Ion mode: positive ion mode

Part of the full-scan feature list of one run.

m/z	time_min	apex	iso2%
485.256	15.06	3.5e1	-
608.579	15.06	3.2e1	-
302.965	15.06	3.2e1	-
735.423	15.06	3.1e1	-
623.583	15.06	2.5e1	-
674.616	15.06	1.5e1	-
111.695	15.06	1.3e1	-
640.103	15.06	1.3e1	-
520.455	15.07	3.4e1	-
607.541	15.07	1.9e1	-
525.476	15.07	1.9e1	-
542.506	15.07	1.6e1	-
643.540	15.07	1.2e1	-
642.428	15.07	9.3e0	-
633.557	15.08	2.5e1	-
480.421	15.08	1.8e1	-
684.122	15.08	1.6e1	-
112.966	15.08	1.3e1	-
730.656	15.08	9.0e0	-
608.568	15.09	3.4e1	-
552.520	15.09	3.3e1	-
592.548	15.09	3.2e1	-
568.537	15.09	3.0e1	-
509.457	15.09	2.0e1	-
495.453	15.09	1.2e1	-
522.468	15.09	4.3e1	-
562.506	15.09	3.6e1	-
580.533	15.09	3.4e1	-
602.526	15.09	3.2e1	-
644.567	15.10	1.9e1	-
125.984	15.10	1.2e1	-
505.222	15.11	3.8e1	-
554.404	15.11	3.6e1	-
114.019	15.11	2.6e1	-
630.559	15.11	2.6e1	-
653.629	15.11	1.6e1	-
115.969	15.12	6.3e1	-
284.902	15.12	4.8e1	-
618.550	15.12	3.6e1	-
539.167	15.12	3.5e1	-
